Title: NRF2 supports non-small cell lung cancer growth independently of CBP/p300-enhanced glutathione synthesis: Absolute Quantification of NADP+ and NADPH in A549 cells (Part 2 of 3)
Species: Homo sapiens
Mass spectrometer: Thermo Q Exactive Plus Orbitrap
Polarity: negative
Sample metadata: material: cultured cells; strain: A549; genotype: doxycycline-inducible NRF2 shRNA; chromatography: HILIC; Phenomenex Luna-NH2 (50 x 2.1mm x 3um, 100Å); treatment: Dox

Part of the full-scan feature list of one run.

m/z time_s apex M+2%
175.003 415 1.6e5 -
76.970 415 2.8e5 -
142.519 416 2.0e5 -
142.017 416 1.2e6 -
120.022 417 1.2e6 -
330.034 417 6.8e5 -
143.021 417 2.5e5 -
196.053 417 2.2e5 -
205.013 417 1.9e5 -
286.044 417 8.9e4 -
197.061 418 5.8e4 -
173.958 418 1.0e6 -
61.018 418 1.7e6 -
94.981 419 1.1e6 -
155.002 419 3.6e5 -
351.013 419 1.7e5 -
173.958 419 1.2e6 -
76.970 419 3.0e5 -
120.524 419 2.0e5 -
76.970 421 2.9e5 -
60.017 421 1.9e6 -
61.018 421 1.9e6 -
94.981 421 1.1e6 -
132.982 421 4.1e5 -
154.954 421 1.0e5 -
154.943 421 1.2e5 -
61.018 422 1.6e6 -
154.941 422 1.4e5 -
155.947 422 1.8e6 -
60.017 422 1.9e6 -
61.018 423 1.7e6 -
60.017 423 1.5e6 -
61.018 425 1.9e6 -
155.947 425 1.9e6 -
60.017 425 1.8e6 -
175.043 425 1.5e6 -
172.952 426 7.9e4 -
132.982 427 4.0e5 -
175.043 427 1.5e6 -
141.012 427 2.4e5 -
172.951 427 1.0e5 -
141.025 427 9.1e4 -
60.017 427 1.8e6 -
173.958 428 1.1e6 -
132.982 428 3.9e5 -
60.017 429 1.8e6 -
155.947 429 1.7e6 -
83.025 429 1.7e5 -
154.941 429 1.2e5 -
61.018 430 1.8e6 -
154.954 431 1.2e5 -
61.018 431 1.7e6 -
173.958 432 1.1e6 -
60.017 432 1.7e6 -
90.972 433 6.3e4 -
155.947 433 1.7e6 -
175.043 433 1.5e6 -
60.017 434 1.7e6 -
61.018 435 1.7e6 -
175.043 435 1.4e6 -
61.018 435 1.9e6 -
60.017 435 1.7e6 -
154.954 436 1.0e5 -
61.018 436 1.8e6 -
132.982 436 3.8e5 -
172.951 436 8.4e4 -
83.025 437 1.8e5 -
142.021 437 1.3e6 -
60.017 437 1.8e6 -
94.981 438 1.1e6 -
155.947 438 1.7e6 -
60.017 439 1.8e6 -
76.970 439 3.0e5 -
94.981 439 1.2e6 -
410.585 439 1.2e5 -
155.947 440 1.6e6 -
175.043 440 1.4e6 -
172.951 440 9.4e4 -
155.002 440 3.6e5 -
94.981 441 1.1e6 -
132.982 441 4.0e5 -
60.017 442 1.8e6 -
172.951 442 8.8e4 -
155.947 443 1.9e6 -
175.043 443 1.6e6 -
173.958 443 1.2e6 -
61.018 443 1.9e6 -
142.021 444 1.4e6 -
141.025 444 8.8e4 -
76.970 445 3.0e5 -
99.007 445 2.0e5 -
154.943 445 1.3e5 -
61.018 446 1.9e6 -
132.982 446 4.2e5 -
216.989 447 9.8e4 -
172.951 447 9.1e4 -
60.017 447 1.8e6 -
94.981 447 1.1e6 -
173.958 448 1.1e6 -
60.017 448 1.8e6 -
76.970 448 2.9e5 -
61.989 448 9.8e5 -
60.017 450 1.7e6 -
76.970 450 3.0e5 -
83.025 451 1.9e5 -
60.017 451 1.6e6 -
61.018 451 1.9e6 -
76.970 452 2.8e5 -
60.017 453 1.7e6 -
155.947 454 1.7e6 -
60.017 454 1.9e6 -
175.043 454 1.5e6 -
94.981 454 1.2e6 -
76.970 454 3.4e5 -
172.951 454 1.0e5 -
116.929 455 1.7e5 -
155.947 456 1.8e6 -
173.958 456 1.2e6 -
73.030 456 3.9e5 -
94.981 457 1.1e6 -
132.982 457 3.9e5 -
360.977 457 1.3e5 -
76.970 457 2.9e5 -
175.043 459 1.5e6 -
76.970 459 2.7e5 -
61.018 460 1.9e6 -
141.012 460 2.4e5 -
154.942 460 1.2e5 -
60.017 460 1.9e6 -
155.947 460 1.7e6 -
132.982 460 4.0e5 -
141.025 460 1.5e5 -
172.951 460 8.9e4 -
374.993 460 1.1e6 -
60.017 462 1.6e6 -
172.951 462 9.6e4 -
173.958 463 1.1e6 -
94.981 463 1.1e6 -
175.043 463 1.5e6 -
76.970 464 2.9e5 -
60.017 465 1.7e6 -
94.981 466 1.1e6 -
173.958 467 1.1e6 -
60.017 468 1.9e6 -
127.002 468 2.0e6 -
155.947 468 1.7e6 -
94.981 468 1.1e6 -
61.018 469 1.9e6 -
127.002 470 2.0e6 -
61.018 471 1.9e6 -
94.981 471 1.1e6 -
76.970 471 3.1e5 -
155.947 471 1.7e6 -
175.043 471 1.4e6 -
173.958 471 1.1e6 -
142.021 473 1.3e6 -
172.951 473 9.0e4 -
94.981 473 1.1e6 -
61.018 474 1.8e6 -
132.982 475 4.0e5 -
142.021 476 1.4e6 -
94.981 477 1.1e6 -
61.021 477 6.2e4 -
127.002 477 2.0e6 -
155.947 477 1.6e6 -
175.043 478 1.4e6 -
173.958 478 1.1e6 -
94.981 478 1.0e6 -
76.970 479 3.0e5 -
172.951 479 8.4e4 -
94.981 479 1.1e6 -
61.018 480 1.9e6 -
60.017 480 1.9e6 -
155.947 480 1.7e6 -
175.043 481 1.4e6 -
73.030 481 3.8e5 -
76.970 481 2.9e5 -
60.017 482 1.8e6 -
83.025 482 1.9e5 -
216.986 482 6.7e4 -
61.018 482 1.9e6 -
172.951 482 9.3e4 -
175.043 483 1.4e6 -
94.981 483 1.1e6 -
132.982 484 3.7e5 -
76.970 485 2.9e5 -
127.002 486 2.0e6 -
155.947 486 1.6e6 -
173.958 486 1.0e6 -
94.981 486 1.1e6 -
60.017 487 1.9e6 -
61.989 487 9.6e5 -
172.951 487 8.6e4 -
76.970 488 2.9e5 -
155.947 489 1.7e6 -
132.982 489 4.1e5 -
154.954 490 1.1e5 -
154.942 491 1.2e5 -
172.952 491 8.0e4 -
142.021 491 1.2e6 -
173.958 492 1.1e6 -
61.018 492 1.9e6 -
76.970 492 3.0e5 -
155.947 492 1.8e6 -
94.981 493 1.1e6 -
172.951 493 9.5e4 -
141.012 494 2.1e5 -
154.942 494 1.3e5 -
154.942 495 1.2e5 -
60.017 496 1.7e6 -
155.947 497 1.7e6 -
175.043 497 1.5e6 -
94.981 497 1.1e6 -
61.018 497 1.9e6 -
60.017 498 1.7e6 -
155.947 498 1.6e6 -
175.043 498 1.4e6 -
76.970 498 2.9e5 -
156.944 499 1.3e6 -
132.982 499 4.3e5 -
155.947 500 1.8e6 -
94.981 500 1.2e6 -
155.002 500 3.6e5 -
60.017 501 1.9e6 -
173.958 501 1.2e6 -
61.989 501 1.0e6 -
76.970 501 3.1e5 -
155.947 501 1.5e6 -
83.025 501 1.9e5 -
217.020 501 6.0e4 -
61.018 502 1.8e6 -
60.017 502 1.8e6 -
76.970 503 2.9e5 -
173.958 503 1.1e6 -
172.951 503 8.6e4 -
154.941 504 1.1e5 -
142.021 504 1.4e6 -
94.981 504 1.1e6 -
60.017 504 1.8e6 -
76.970 505 3.0e5 -
155.947 505 2.0e6 -
175.043 505 1.6e6 -
132.982 505 4.3e5 -
61.018 506 1.9e6 -
94.981 506 1.1e6 -
60.017 507 1.8e6 -
155.947 508 1.6e6 -
173.958 508 1.2e6 -
172.951 509 9.4e4 -
76.970 510 3.1e5 -
94.981 510 1.1e6 -
154.943 510 1.2e5 -
61.021 510 5.8e4 -
155.947 511 1.7e6 -
141.023 511 2.0e5 -
154.954 511 1.1e5 -
60.017 512 1.9e6 -
61.018 512 1.8e6 -
76.970 512 3.0e5 -
173.958 513 1.2e6 -
61.018 513 1.9e6 -
155.947 513 1.7e6 -
456.996 513 3.1e5 -
60.017 513 2.0e6 -
132.982 513 4.0e5 -
61.018 514 1.8e6 -
172.951 514 8.8e4 -
60.017 515 1.8e6 -
141.012 515 2.2e5 -
83.025 515 1.9e5 -
154.942 515 1.3e5 -
172.952 515 7.9e4 -
60.017 516 1.8e6 -
60.017 516 1.8e6 -
94.981 516 1.1e6 -
142.021 516 1.3e6 -
141.012 516 2.4e5 -
76.970 517 2.8e5 -
172.951 517 8.2e4 -
60.017 517 1.7e6 -
175.043 519 1.5e6 -
155.947 519 1.7e6 -
175.043 520 1.5e6 -
172.952 520 7.0e4 -
94.981 521 1.0e6 -
61.018 522 1.9e6 -
60.017 522 1.7e6 -
76.970 522 3.0e5 -
142.021 523 1.4e6 -
127.002 523 1.9e6 -
155.947 524 1.7e6 -
175.043 524 1.5e6 -
621.003 524 7.8e4 -
132.982 525 4.0e5 -
60.017 526 1.6e6 -
172.951 526 9.8e4 -
61.018 526 1.9e6 -
60.017 526 1.8e6 -
155.002 526 3.5e5 -
154.942 527 1.2e5 -
378.986 527 5.8e4 -
90.972 528 6.2e4 -
132.983 528 3.3e5 -
61.021 528 6.0e4 -
155.002 529 3.4e5 -
175.043 530 1.5e6 -
61.021 530 5.8e4 -
60.017 532 1.8e6 -
365.556 532 6.6e5 -
155.947 532 1.7e6 -
94.981 532 1.1e6 -
76.970 532 3.2e5 -
116.929 532 1.7e5 -
61.018 533 1.9e6 -
155.947 533 1.8e6 -
175.043 533 1.5e6 -
132.982 533 4.2e5 -
76.970 533 3.0e5 -
60.017 534 1.9e6 -
60.017 534 1.7e6 -
172.951 535 8.5e4 -
60.017 535 1.7e6 -
83.025 535 2.1e5 -
61.018 537 1.8e6 -
173.958 537 1.1e6 -
155.947 537 1.9e6 -
60.017 537 1.8e6 -
175.043 537 1.6e6 -
94.981 537 1.2e6 -
61.989 537 9.8e5 -
73.030 537 4.1e5 -
76.970 537 3.0e5 -
172.951 537 9.2e4 -
61.018 538 1.9e6 -
142.021 538 1.4e6 -
132.982 538 3.9e5 -
76.970 539 2.9e5 -
60.017 540 1.8e6 -
141.026 540 6.4e4 -
141.012 541 2.4e5 -
127.002 541 1.9e6 -
61.018 541 1.9e6 -
76.970 542 3.0e5 -
141.012 542 2.1e5 -
173.958 542 1.2e6 -
127.002 543 1.8e6 -
76.970 543 2.8e5 -
127.002 544 1.9e6 -
60.017 544 1.8e6 -
155.002 544 3.4e5 -
172.951 544 8.2e4 -
141.027 544 7.1e4 -
217.020 544 6.4e4 -
155.947 544 1.6e6 -
142.021 544 1.4e6 -
60.017 545 1.6e6 -
172.951 545 8.7e4 -
76.970 546 2.7e5 -
154.954 546 1.1e5 -
366.559 546 6.0e4 -
76.970 547 2.7e5 -
155.002 547 3.6e5 -
61.018 547 1.9e6 -
60.017 547 1.8e6 -
142.021 547 1.3e6 -
141.012 547 2.2e5 -
155.947 548 1.8e6 -
155.002 550 3.7e5 -
76.970 550 2.7e5 -
172.951 550 8.0e4 -
60.017 550 1.7e6 -
132.982 551 3.8e5 -
73.030 551 3.6e5 -
60.017 552 1.8e6 -
155.947 552 1.6e6 -
94.981 552 1.1e6 -
243.034 552 5.1e5 -
76.970 552 3.0e5 -
83.025 552 1.9e5 -
61.018 552 1.8e6 -
359.015 552 6.7e4 -
83.025 553 1.8e5 -
175.043 554 1.4e6 -
60.017 555 1.9e6 -
127.002 555 1.9e6 -
60.017 556 1.8e6 -
172.951 556 9.0e4 -
155.947 556 1.6e6 -
173.958 556 1.1e6 -
76.970 557 2.9e5 -
142.021 557 1.4e6 -
73.030 557 3.7e5 -
141.012 558 2.2e5 -
61.018 558 1.7e6 -
60.017 559 1.8e6 -
175.043 559 1.5e6 -
76.970 559 2.8e5 -
127.002 560 1.9e6 -
155.947 560 1.6e6 -
132.982 560 4.1e5 -
